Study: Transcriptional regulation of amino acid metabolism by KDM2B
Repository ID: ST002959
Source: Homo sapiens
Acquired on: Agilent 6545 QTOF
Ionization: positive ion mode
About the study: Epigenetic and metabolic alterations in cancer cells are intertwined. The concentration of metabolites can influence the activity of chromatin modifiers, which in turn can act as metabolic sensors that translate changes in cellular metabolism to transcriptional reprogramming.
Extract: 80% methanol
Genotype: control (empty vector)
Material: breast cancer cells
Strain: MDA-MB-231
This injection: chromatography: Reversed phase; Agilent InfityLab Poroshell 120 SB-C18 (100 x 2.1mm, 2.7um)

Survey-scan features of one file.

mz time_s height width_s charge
231.1581 741 4.1e5 5 -
354.1905 741 2.3e5 5 1
213.1953 741 1.2e6 5 -
275.2320 741 2.0e5 5 -
169.1220 742 5.8e5 7 -
131.0101 743 1.8e5 45 -
420.1282 744 3.3e5 4 1
187.1257 744 1.2e6 396 -
533.3238 744 3.9e5 5 1
420.3186 744 3.3e5 46 -
262.2370 744 3.1e5 4 1
257.2211 745 4.9e5 5 -
94.0654 745 2.0e5 232 -
176.0929 745 1.7e5 43 -
127.1115 746 2.0e5 35 -
197.1641 747 1.3e6 6 1
273.0750 747 1.8e5 5 -
520.2640 748 5.7e5 11 1
229.1792 748 3.8e5 6 -
475.2069 748 1.2e6 11 1
419.3153 748 1.1e6 44 -
492.2334 748 6.4e5 11 1
249.1477 748 5.3e5 6 1
260.2212 748 4.3e5 5 1
718.9040 748 3.2e5 4 2
151.1476 748 2.7e5 4 -
215.1633 748 2.6e5 12 -
193.1219 748 1.5e5 9 -
277.2482 751 5.8e5 5 1
184.1690 751 1.8e5 5 -
137.1321 751 1.5e5 56 -
324.1908 751 6.4e5 5 1
307.1637 751 3.4e5 3 -
352.2216 751 3.2e5 4 1
264.1586 751 1.6e5 3 -
228.1953 752 3.0e5 7 -
200.1638 752 1.6e5 6 -
163.1325 753 2.1e5 21 -
252.1588 753 1.5e5 6 -
298.2000 753 2.9e5 4 -
195.1009 754 7.5e5 6 1
183.1374 754 6.5e5 6 -
315.3066 754 1.8e5 112 -
332.2235 755 3.0e5 4 2
436.2522 755 2.1e5 6 1
323.1594 756 6.4e5 5 1
340.1861 756 3.1e5 4 -
368.2166 756 2.7e5 5 -
211.1688 756 1.9e5 20 -
134.9961 758 3.3e5 28 -
253.1060 759 3.6e5 6 -
228.2312 759 2.1e5 6 -
283.1532 760 2.5e5 5 -
169.0855 760 2.1e5 15 -
267.2673 760 1.8e5 668 -
265.1027 760 4.7e5 5 1
225.1953 761 4.4e5 3 -
249.1477 761 4.0e5 6 1
185.1530 763 2.9e5 28 -
299.1602 763 1.5e5 6 -
793.5052 763 1.9e5 5 1
381.2425 764 9.4e5 4 2
441.7977 764 3.9e5 4 2
430.2601 764 3.3e5 4 2
201.1842 764 1.6e5 3 -
300.2161 765 1.3e6 5 1
298.1644 765 3.4e5 5 -
195.1375 765 1.8e5 10 -
270.2057 765 1.7e5 5 -
508.1919 767 2.8e5 7 1
245.2214 767 1.9e5 3 -
525.2182 767 1.5e5 10 -
315.2999 768 6.3e5 3 -
201.1957 768 2.4e5 4 -
231.1582 769 2.0e5 6 -
217.1429 770 1.8e5 6 -
479.3583 770 2.4e5 4 -
211.1798 771 1.1e6 8 1
414.2111 771 2.1e5 4 -
200.1638 772 4.5e5 6 -
303.2632 772 2.2e5 6 -
191.1536 772 1.7e5 33 -
107.0855 772 1.7e5 10 -
93.0701 772 1.5e5 5 -
180.1739 772 1.4e6 5 -
163.1475 772 8.0e5 5 1
181.1579 772 6.5e5 5 1
275.2323 772 3.9e5 6 -
138.1272 772 2.7e5 5 -
339.1356 772 2.5e5 5 -
173.1320 772 2.1e5 5 -
121.1010 772 2.0e5 11 -
298.1085 772 2.0e5 4 -
328.1414 772 2.0e5 5 -
282.1460 772 2.0e5 5 -
151.1114 772 1.9e5 38 -
208.1688 772 1.9e5 4 -
361.1529 772 1.6e5 5 -
343.2947 772 1.6e5 6 -
287.2319 773 1.1e6 6 -
317.2784 773 1.0e6 6 1
330.1347 773 6.3e5 5 1
209.1529 773 3.8e5 6 -
124.1118 773 2.5e5 5 -
314.1630 773 2.4e5 4 -
437.4358 774 5.5e5 221 -
232.1900 774 3.6e5 16 -
89.1157 774 2.1e5 24 -
419.3144 774 1.1e6 8 -
105.0716 774 6.1e5 89 -
169.1217 774 2.6e5 6 -
201.1478 774 2.0e5 6 -
127.0726 774 1.9e5 38 -
255.1579 774 1.9e5 6 -
205.1216 774 1.7e5 6 -
174.9877 774 1.5e5 6 -
349.2111 776 1.2e6 4 1
113.0960 776 3.9e5 5 -
223.1323 776 3.1e5 4 -
191.1059 776 2.4e5 3 -
195.1138 777 5.0e5 7 1
134.9961 777 3.3e5 5 -
330.2624 777 2.0e5 15 -
316.2111 777 1.5e5 8 -
169.0855 778 2.0e5 11 -
225.1840 778 1.7e5 8 -
328.2109 779 2.1e5 5 -
229.1793 779 6.3e5 2 -
823.5136 779 4.8e5 4 1
215.1633 779 3.7e5 8 -
260.2209 779 2.3e5 5 -
247.1638 779 1.9e5 3 -
197.1642 780 1.1e6 8 -
441.2714 781 1.9e5 6 -
366.2365 781 3.0e5 4 2
320.2060 781 2.9e5 7 -
301.1998 781 1.8e5 6 -
163.1112 782 3.5e5 8 -
136.0614 782 2.2e5 34 -
438.2465 782 1.9e5 5 2
255.2420 782 1.5e5 7 -
434.2738 783 2.8e5 5 2
251.7323 783 1.9e5 3 -
409.3847 783 1.6e5 114 1
305.2786 783 6.9e5 5 1
243.1946 783 4.8e5 6 -
283.2007 783 3.7e5 3 -
265.1426 783 2.3e5 5 -
111.0804 783 2.0e5 138 -
318.2262 783 1.9e5 13 -
193.1581 783 1.7e5 6 -
131.0101 783 1.5e5 19 -
257.2213 784 4.4e5 4 -
352.1858 784 1.5e5 4 -
270.2056 785 4.8e5 4 -
203.1060 785 2.4e5 8 -
167.0223 785 2.5e5 3 -
219.1736 786 4.7e5 5 -
236.1999 786 2.8e5 4 -
249.1840 788 3.0e5 6 -
453.3335 789 6.9e5 7 -
182.9846 789 5.1e5 305 -
475.3637 789 4.5e5 7 -
616.4784 789 2.6e5 3 -
136.0212 789 2.2e5 3 -
338.1959 789 1.6e5 6 -
407.3005 790 1.2e6 6 -
437.3104 790 6.5e5 6 1
291.1916 790 5.5e5 4 -
773.4929 790 4.2e5 4 1
310.1636 790 3.8e5 4 -
361.2321 790 3.0e5 5 -
223.6195 790 2.8e5 4 -
826.5762 790 9.3e5 5 1
476.1837 790 3.0e5 4 -
1171.8207 790 2.8e5 4 -
460.2124 790 2.8e5 4 -
713.9495 790 2.1e5 5 -
353.2215 790 2.0e5 6 -
150.0151 790 1.8e5 104 -
503.2010 790 1.6e5 7 -
824.5991 790 1.6e5 6 1
447.3331 791 2.1e5 7 -
93.0549 791 1.8e5 184 -
414.2138 791 1.7e5 7 -
435.3311 792 6.9e5 7 -
230.2109 792 2.7e5 5 -
271.1895 792 3.9e5 6 -
257.1740 792 3.0e5 5 -
713.4507 792 2.4e5 5 1
274.2004 792 1.9e5 8 -
302.2316 793 4.3e5 6 -
177.1268 794 3.7e5 6 -
104.0755 794 1.5e5 9 -
253.1789 794 1.5e5 6 -
706.4396 795 3.8e5 5 2
212.1830 795 2.5e5 7 -
304.2111 795 2.0e5 8 -
219.1586 796 1.1e6 5 1
236.1850 796 8.1e5 5 -
